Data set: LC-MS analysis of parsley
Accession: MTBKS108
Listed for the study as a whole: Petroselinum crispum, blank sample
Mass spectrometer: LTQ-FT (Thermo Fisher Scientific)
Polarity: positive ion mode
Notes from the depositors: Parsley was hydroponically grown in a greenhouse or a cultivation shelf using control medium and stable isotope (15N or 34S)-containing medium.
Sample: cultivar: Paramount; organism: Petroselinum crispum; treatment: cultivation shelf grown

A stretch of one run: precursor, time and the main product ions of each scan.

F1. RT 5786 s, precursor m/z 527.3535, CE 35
strong (>30%): 467.3770 485.4301 509.4761 508.5458
medium (5-30%): 498.5724 397.3342 470.4739 499.5204 439.2347 383.3342 359.3453 471.5422 369.2422 398.3840 480.6541 269.1620 273.1053 399.4104 484.3765 357.4138 401.2491 497.9359 427.4668 283.1932 243.0942 400.4804 415.1678 412.3645

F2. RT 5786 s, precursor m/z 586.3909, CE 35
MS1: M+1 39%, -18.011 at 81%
strong (>30%): 568.5959 526.5730 567.5809
medium (5-30%): 558.5125 550.4870 544.5530 539.9602 530.4690 256.2880 529.5782 557.4428 485.4890 554.3208 274.3122 518.7712 515.3248 468.0506 381.3182 458.3412 372.3953 569.3672 502.5107 525.3539 497.4133 358.2993 537.2547 367.1183
weak (<5%): 294.2540

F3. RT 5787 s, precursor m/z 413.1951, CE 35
strong (>30%): 245.2074 181.0433 219.1010 207.1254
medium (5-30%): 395.3139 394.2808 195.0844 382.3194 166.0926 398.3150 214.0710 381.2653 221.1209 385.3510 353.3622
weak (<5%): 231.1585 339.3198 377.4403 367.4425 355.2597 176.2072 384.3161 283.1985 253.1266 349.1821 325.2426 148.0636 269.1198

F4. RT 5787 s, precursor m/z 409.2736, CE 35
strong (>30%): 391.3851 267.1704 283.1932 381.1938 390.4221
medium (5-30%): 351.2927 239.1144 317.3058 249.1835 265.2820 373.3378 349.2383 392.3004 299.1913 287.3431 363.3990 201.2357 309.3375 321.2404 237.1674 175.0835 350.4280 289.2092 121.0338 367.2381 229.0188 183.1359 191.1110

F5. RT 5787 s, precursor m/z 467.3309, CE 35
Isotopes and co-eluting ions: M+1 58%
strong (>30%): 449.4354 369.3254 383.3116 439.4880 341.2639 448.4203 355.2695
medium (5-30%): 368.3892 271.1865 407.4095 256.9803 243.1406 382.3760 397.3915 327.2694 409.2813 425.4644 283.2523 285.2706 365.2733 325.3450 339.4082 351.4187 438.4625 435.2894 379.2993 329.1860 381.2531

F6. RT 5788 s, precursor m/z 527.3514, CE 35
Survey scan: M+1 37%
strong (>30%): 467.4604 485.5175 509.4682 508.4970
medium (5-30%): 470.4322 499.6046 484.8716 498.5201 471.5182 429.2932 414.4575 399.4157 383.3806 481.5583 369.4478 301.1664 468.4470 427.3669 373.4438 428.3892 357.3313 439.4376 269.1743 454.5326 387.2211 241.2148 457.4819 341.3443

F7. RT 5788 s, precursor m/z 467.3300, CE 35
strong (>30%): 449.3555 439.4228 369.2781 383.3759 355.3169
medium (5-30%): 382.4279 341.2717 368.3178 257.1272 448.3818 397.4086 367.1344 351.1247 271.1363 421.2458 283.0501 325.2258 409.3411 241.2216 407.3786 339.2349 285.2259 313.3013 269.3081 396.4480 425.4459 295.1749 273.1959

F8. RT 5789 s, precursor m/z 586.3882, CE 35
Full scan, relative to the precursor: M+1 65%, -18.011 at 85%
strong (>30%): 568.5992 526.3671 567.6566 544.4786
medium (5-30%): 558.5961 549.8237 540.5562 458.3809 550.7027 467.3978 527.9002 541.9453 569.7617 419.3948 488.5507 496.5720 457.3776 529.4539 515.5740 256.2693 459.4799 557.5131 519.4483 418.4041 516.5143 511.6580 358.0477 508.6208

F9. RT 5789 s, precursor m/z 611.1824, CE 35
strong (>30%): 355.0965 356.1080
medium (5-30%): 592.5795 267.1178 593.5319 281.1216 221.0221 551.5244
weak (<5%): 550.6022 267.9853

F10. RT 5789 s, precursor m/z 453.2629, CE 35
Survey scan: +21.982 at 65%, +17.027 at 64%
strong (>30%): 435.2219 243.0731 421.3275
medium (5-30%): 257.2323 420.4538 395.3075 407.3521 263.1384 354.3738 393.2096
weak (<5%): 368.3910 313.0279 367.2900 283.2414 253.2711 409.3941 255.0857 417.3971 187.0269 394.3940

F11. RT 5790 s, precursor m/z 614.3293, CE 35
strong (>30%): 596.6068 595.4825 597.3641 553.5504
medium (5-30%): 567.6666 570.4732 358.1981 357.1790 569.5834 568.8309 331.2559 551.0261 585.6252 564.3845 577.6861 356.2388 269.2144 525.3980 526.6913 554.6158 355.2040 441.4501 249.3102 359.2307 449.0581 421.4931 415.3403 483.2611

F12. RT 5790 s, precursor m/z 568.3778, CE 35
strong (>30%): 508.4640 526.5533 550.4754 549.5002
medium (5-30%): 509.4760 539.6064 525.7816 512.5779 468.5594 540.5565 454.3763 467.5102 424.4921 380.4524 521.5433 371.2634 469.4345 451.7316 551.3948 506.4457 369.4348 440.4016 330.4023 398.2714 495.2369 381.4055 527.5200 459.2551

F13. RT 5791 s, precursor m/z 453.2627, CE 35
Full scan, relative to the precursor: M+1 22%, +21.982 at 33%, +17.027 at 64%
strong (>30%): 435.3584 243.1542 421.3353
medium (5-30%): 257.2298 434.4860 263.1350 311.1730 211.2381 354.4104
weak (<5%): 407.3933 393.2957 417.2963 395.3889 367.2433 368.3435 323.1384 355.4044 343.2654

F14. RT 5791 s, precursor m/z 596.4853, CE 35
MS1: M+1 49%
strong (>30%): 568.7229 578.6071 284.2413
medium (5-30%): 555.4586 577.5397 498.5407 497.5364 266.2387 579.7495 469.3292 560.5531 511.9008 551.1109 354.3175 535.6400 268.2261 537.5308 482.5677 581.7441 509.4557 344.2079 559.5634 253.2494 569.8072 326.3984 496.5291 510.4946 524.3388

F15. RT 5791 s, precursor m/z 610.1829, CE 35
strong (>30%): 355.0652
medium (5-30%): 267.0121 591.4449 592.4490 549.3415 281.0178 573.4551
weak (<5%): 550.4467 371.1526 221.1418 551.4941 535.5280 567.9699 553.4055 285.1157 415.2043 495.2303 396.2864

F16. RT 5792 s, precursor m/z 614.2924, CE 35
strong (>30%): 596.6227 595.4734 597.4822 357.1525 567.5667
medium (5-30%): 585.6177 358.0192 582.5289 569.7154 395.2147 555.3422 570.3881 483.3408 509.6682 461.4539 367.2790 356.2377 283.1721 553.5068 321.3411 554.6056 353.0833 486.5536 564.3662 268.9503 551.5611 577.5372 467.2814

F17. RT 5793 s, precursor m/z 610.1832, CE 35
strong (>30%): 355.1054
medium (5-30%): 267.1212 591.4363 592.5048 281.1642 549.5436 221.1215
weak (<5%): 371.0545 551.5511 415.1089 567.5912 576.9435 565.6494

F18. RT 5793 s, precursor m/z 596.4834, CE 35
strong (>30%): 568.6112 578.5995 284.2078 577.5502 498.4577
medium (5-30%): 497.5447 579.5292 469.1714 555.3735 536.0129 509.3577 551.5077 537.2582 567.6205 454.6531 256.2524 470.4683 482.4241 268.1284 465.4281 471.4287 496.3983 367.2066 560.7392 423.3362 539.3666 269.2733 565.6199

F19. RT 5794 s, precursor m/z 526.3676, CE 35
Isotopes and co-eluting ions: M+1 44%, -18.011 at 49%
strong (>30%): 508.5038 470.5403
medium (5-30%): 509.3960 494.2885 398.4457 428.4625 484.5439 507.4499 493.2543 480.5469 482.4175 412.4479 410.2172 466.6943 454.1993 485.5054 497.9256 409.2576 342.3472 354.2445 400.4207 427.4738 384.4176 382.4107 355.3161 348.3738 368.2667 293.3266

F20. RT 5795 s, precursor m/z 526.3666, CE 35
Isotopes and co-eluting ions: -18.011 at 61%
strong (>30%): 508.4943 498.4962
medium (5-30%): 509.3060 494.3364 428.4128 484.4770 480.4772 507.4792 427.4349 384.3346 469.9858 400.4777 372.2321 398.3522 493.3610 468.5161 412.4715 465.6595 467.0340 426.4357 452.4894 396.1236 283.2174 381.4352 409.3066 354.3033 410.3646 399.3758

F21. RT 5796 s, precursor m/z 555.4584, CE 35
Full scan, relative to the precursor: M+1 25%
strong (>30%): 537.5714 303.2739 536.9485 509.4279 495.3145 457.5466 523.3672
medium (5-30%): 273.2824 227.1548 205.1390 519.4061 323.2529 497.3513 327.3932 538.4632 291.3292 527.6201 510.7941 481.1726 471.4816 351.3008 389.4072 341.3004 383.3747 263.1230 391.4524 367.2827 381.3134

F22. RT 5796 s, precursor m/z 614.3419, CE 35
strong (>30%): 595.4120 596.4089 597.3268 567.5799
medium (5-30%): 356.3414 358.2305 569.5184 525.4263 359.2189 555.1952 357.1461 483.3019 371.4315 591.0303 491.1238 309.2586 551.1042 553.5871 287.1663 271.2552 266.9431 254.7961 365.3735 416.4825 249.1403 415.2255 539.9178 425.4425

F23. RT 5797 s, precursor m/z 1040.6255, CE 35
strong (>30%): 1023.5249 1022.3539
medium (5-30%): 919.3658 329.1222 477.3667 813.6898 782.4265 605.9021 521.1724 663.7118 962.8202 970.5175 937.5131 617.7886 1004.5181 373.2017 619.5604 1031.4880 378.4385 759.3438 952.1923 873.2767 744.5742 1008.4731 327.3624 875.8027 795.8311 595.5943

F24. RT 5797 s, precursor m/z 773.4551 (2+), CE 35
strong (>30%): 755.4825 729.7663 756.6210 595.4758 711.7032 713.6201 575.4210
medium (5-30%): 628.9532 646.7952 563.6225 577.4835 754.4515 492.5654 612.2736 522.5563 741.5300 601.4888 626.7202 530.3328 726.8533 551.6728 533.4661 583.2949 550.2628 397.3804 672.8243 512.6370 604.2972

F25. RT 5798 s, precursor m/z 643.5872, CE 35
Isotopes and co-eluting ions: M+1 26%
strong (>30%): 459.3177
medium (5-30%): 627.3613 626.4949 625.6739 490.4732 585.7280 265.1932 415.3444 514.6686 587.5211 635.0728
weak (<5%): 570.4622 597.6345 598.5541 612.8976 595.4268 447.4808 277.0862 582.7350 371.1640 532.4294 375.3496 584.4639 554.0655 353.1030 556.4274 608.7758 361.3521

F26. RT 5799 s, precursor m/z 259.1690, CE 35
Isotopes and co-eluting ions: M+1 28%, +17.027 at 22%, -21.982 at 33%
strong (>30%): 106.9431 174.0533 146.9920 161.0446 153.0981
medium (5-30%): 231.1969 175.1163 189.0990 121.0705 203.0929 241.2417 132.9895 217.2238 162.9330 119.0157 79.0707 105.0714 91.1162 149.0691 143.0715 171.1510 76.9956 173.1147 128.9770 244.1409 82.9258 157.1412 123.0343

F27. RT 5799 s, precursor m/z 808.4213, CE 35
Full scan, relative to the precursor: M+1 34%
strong (>30%): 790.6661 733.5458 612.5472 789.9412 558.4669 687.5490 500.4037 715.4909 501.4061 483.5135
medium (5-30%): 669.4298 744.5175 746.6190 630.3891 772.4154 705.5887 762.5765 568.3576 502.5965 566.5521 560.5485 662.5617 540.5101 584.3451 538.6204 608.6329 496.5314 586.4233

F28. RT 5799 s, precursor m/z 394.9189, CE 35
strong (>30%): 377.3564 376.2872 348.3376 349.2769
medium (5-30%): 337.2272 335.3108 353.3274 336.3242 293.2399 223.1278 334.3103 362.2672 321.2597 310.2615 307.3564 264.2023 359.2411 235.2191 209.0959 363.3437 367.3865 338.2406 352.2637 333.3318 311.3186 378.4322 351.3483 229.1937

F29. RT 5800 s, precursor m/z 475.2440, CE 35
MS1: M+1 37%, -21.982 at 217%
strong (>30%): 457.3402 233.2446 456.4101 443.4099 417.3174
medium (5-30%): 447.3989 429.2561 419.1356 387.3266 415.3995 459.3715 442.7666 285.2263 301.3069 345.2139 327.1478 267.0991 458.4063 225.0646 377.4340 431.4666 265.2227 365.0189 424.3767 413.4986 401.2975 348.3633 330.2745

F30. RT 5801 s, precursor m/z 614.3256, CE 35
strong (>30%): 595.4688 596.4828 415.2056 597.3239 357.1514 359.2033 569.4633 358.1140 567.5482
medium (5-30%): 356.0566 483.2119 335.1312 570.4443 439.3624 555.3894 521.2919 568.4430 355.1758 577.4779 545.3812 283.2593 578.2888 582.4485 303.3514 353.3856 385.3084 369.2492 451.3607

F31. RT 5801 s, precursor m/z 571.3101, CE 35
strong (>30%): 553.3832 552.4124 191.0877
medium (5-30%): 299.0893 535.3265 217.1846 554.4427 513.4146 511.4402 381.2906 383.3324 327.2861 323.1751 561.5174 539.6211 521.3495 529.6039 257.2293 425.4185 527.5853 371.2072 441.2676 543.4352 449.4039 403.3089 239.1163 227.1347 507.4258

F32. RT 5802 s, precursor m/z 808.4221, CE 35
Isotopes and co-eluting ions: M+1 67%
strong (>30%): 790.5643 558.5087 612.4387 687.4767 733.5075
medium (5-30%): 715.6267 789.9035 630.4262 500.5338 501.4120 705.6428 483.8797 746.6859 560.5219 568.6495 772.5253 566.5213 762.2531 643.5469 661.5751 584.5776 512.5991 669.5085 751.5422 496.5435 414.2908 744.5350 483.1705

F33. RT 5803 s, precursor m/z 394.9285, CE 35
strong (>30%): 377.3450 376.3561 348.3597
medium (5-30%): 337.3191 366.3944 349.3870 293.2416 335.2678 351.1274 297.1002 264.2558 367.3301 359.2964 307.2103 353.2613 279.1487 223.0114 277.1752 260.2642 323.2092 209.1289
weak (<5%): 321.2148 310.2407 206.1548 236.9714 362.3157 249.2105 309.1931

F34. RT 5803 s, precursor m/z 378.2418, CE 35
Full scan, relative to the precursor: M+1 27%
strong (>30%): 278.1480 272.2031 280.1778 173.9814
medium (5-30%): 294.2747 266.2305 279.1102 198.0163 188.2076 254.1337 224.0894 238.1932 359.2701 240.1804 268.2778 292.1493 196.1075 186.1459 160.1136 202.0918 172.0562
weak (<5%): 200.1827 281.2690 360.3872 265.2934 252.2273 308.3156 319.3327

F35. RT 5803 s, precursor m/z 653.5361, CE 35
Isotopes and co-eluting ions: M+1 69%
strong (>30%): 635.6313
medium (5-30%): 634.8403 403.2249 271.1625 523.4629 521.4285 599.6122 272.1781 607.3276
weak (<5%): 443.4940 593.4203 323.2981 401.4518 425.2216 520.5253 621.2689 541.3938 419.3690 385.2090 617.7343 539.3824

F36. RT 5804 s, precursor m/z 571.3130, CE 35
strong (>30%): 553.3555 273.2846 552.5085
medium (5-30%): 535.4149 299.2777 554.4741 191.2368 311.0212 511.4802 441.3815 527.2338 539.4320 528.6291 425.1956 497.3883 371.4260 510.3801 337.4116 508.8953 534.4919 325.3109 439.4144 483.3703 512.4358 403.2744 347.2817 513.4310 373.3782

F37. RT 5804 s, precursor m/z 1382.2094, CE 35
strong (>30%): 1157.1343 1278.4580 1078.9099 1337.3467 1118.1396 811.7798 703.9014
medium (5-30%): 957.6840 713.9231

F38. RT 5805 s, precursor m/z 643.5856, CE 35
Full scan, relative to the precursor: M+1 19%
strong (>30%): 625.5129 624.5685
medium (5-30%): 597.3334 607.3307 626.5663 581.5330 599.4550 543.7736 341.2859 611.5400 370.9060 390.4463 569.5649 612.4445 430.9766 615.0283 515.8995 354.8861 555.5888 413.3858 454.9301 585.7629 583.6817 628.4164 339.0943 518.2559 439.0612 613.2324

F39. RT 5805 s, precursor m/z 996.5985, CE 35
strong (>30%): 979.4448 875.2690
medium (5-30%): 329.3267 960.3447 977.4135 697.3920 856.0710 477.1823 610.6686 373.3965 831.2805 917.5354 479.0577 355.3226 969.2992 397.3702 477.7896 523.1354
weak (<5%): 765.4716 921.6290 457.3692 327.3585 406.4865 771.5497 761.6570 880.5253 964.3768 752.8036

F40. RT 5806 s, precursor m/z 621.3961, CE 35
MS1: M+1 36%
strong (>30%): 603.5081 602.4590 561.4624
medium (5-30%): 409.1912 585.6424 410.3194 584.9075 563.5323 562.5916 589.4047 588.5904 575.4359 560.6762 391.3641 544.7673 576.5477 547.4292 475.4568 405.4556 449.1802 577.5490 593.3954 531.3598 539.3823 559.6911 447.2706 463.0034 459.3043

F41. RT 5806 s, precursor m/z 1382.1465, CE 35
strong (>30%): 955.9052 966.8741 1179.7083 1365.3953
medium (5-30%): 1243.6809

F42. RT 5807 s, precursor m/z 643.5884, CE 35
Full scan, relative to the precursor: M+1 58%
strong (>30%): 625.5338 624.7527 597.3182
medium (5-30%): 626.5173 628.4233 391.4140 581.4883 596.3028 513.4090 615.3278 598.4935 611.5645 455.1274 390.3463 488.5518 593.9534 599.4111 509.5233 555.6605 586.6155 415.4873 612.6755 453.3403 251.2473 511.3455 457.7124 445.2991 541.6058

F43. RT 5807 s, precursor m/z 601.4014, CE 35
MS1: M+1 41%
strong (>30%): 415.2635 583.5302 343.3473
medium (5-30%): 582.6539 416.2803 355.3430 565.4138 309.1355 483.3994 326.3268 566.4747
weak (<5%): 555.2691 584.4280 527.4012 551.9197 265.0785 513.4200 397.0049 221.1728 555.9362 556.8554 393.2607

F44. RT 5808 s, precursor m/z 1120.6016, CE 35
strong (>30%): 489.1207 1102.0950 1099.6064 566.2754 689.6368 1084.1787 915.4968 1054.0537 661.6898 1039.8064 673.5306 1019.8933 660.4310 1073.9346 407.6859 988.7480 904.5300 779.5108 1076.0873 1074.8617
medium (5-30%): 737.5681 796.0605 785.6351 861.6818 724.4724 1077.1221 706.3281 820.1455

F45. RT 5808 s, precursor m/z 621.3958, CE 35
strong (>30%): 603.4913 602.5262
medium (5-30%): 410.3873 561.4307 409.3011 575.7691 563.4742 562.5124 433.3532 589.2667 533.2330 584.9292 576.6602 295.2289 473.5181 333.0725 547.3691 425.4337 495.6646 426.2704 585.6605 590.2357 393.4362 577.4785 583.8651 593.3877 391.3887 399.1627

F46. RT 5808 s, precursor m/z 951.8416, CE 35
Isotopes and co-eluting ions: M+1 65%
strong (>30%): 935.8333
medium (5-30%): 697.7310 934.2788 431.2589 701.5365 621.4968 933.4864 737.7936
weak (<5%): 919.7371 729.9565 697.0139 745.5266 893.6555 695.5988 703.5044 465.3173 444.2583 906.9503 848.6464 905.3200 863.2897 930.0509 891.6608

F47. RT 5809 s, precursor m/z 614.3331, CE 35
strong (>30%): 596.2712 597.3785 415.2543 595.4205 357.1566 553.4720 567.4532
medium (5-30%): 358.1354 568.6118 555.3208 325.0422 359.1442 578.0551 582.1573 283.1262 560.4909 269.3002 515.5253 521.4348 355.2162 429.3672 373.1841 578.7327 355.9888 483.3756 533.0356 409.1204 220.9982

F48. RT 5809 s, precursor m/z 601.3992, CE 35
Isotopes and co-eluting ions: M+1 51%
strong (>30%): 415.2507 343.3328 583.4662
medium (5-30%): 355.3983 582.6693 416.3453 566.5460 584.4443
weak (<5%): 565.5831 325.3338 471.1215 326.2466 555.4610 498.6984 429.3840 327.3263 481.4968 371.4600 543.7123 515.7281 309.1593 380.3704 463.2183

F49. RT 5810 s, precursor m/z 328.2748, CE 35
strong (>30%): 309.2199 310.2589
medium (5-30%): 249.2191 286.3463 129.0269 213.1141 291.3336 227.1915 199.1109 281.1812 268.2705 228.2538 282.2578 110.9582
weak (<5%): 292.2713 143.0064 169.1312 155.1712 299.3743 285.2729 214.1734 95.0242 141.0491 250.2688 97.0475 300.2856 284.2279 123.1216

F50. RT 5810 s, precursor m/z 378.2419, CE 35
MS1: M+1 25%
strong (>30%): 278.1469 272.2394 280.1472 279.1794 266.2088
medium (5-30%): 174.0350 294.2659 273.2531 198.0218 188.1831 281.2418 254.1381 224.1008 240.1618 267.1014 238.0415 268.1900 160.0944 295.2821 172.1091 361.3784 200.1486 196.0739 186.0556 175.1757
weak (<5%): 308.2601 292.2640 255.1570

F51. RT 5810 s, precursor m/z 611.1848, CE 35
strong (>30%): 355.1086
medium (5-30%): 356.1938 266.9703 281.1422 221.0918 370.9960 592.5417
weak (<5%): 284.9775 593.3443 268.1060
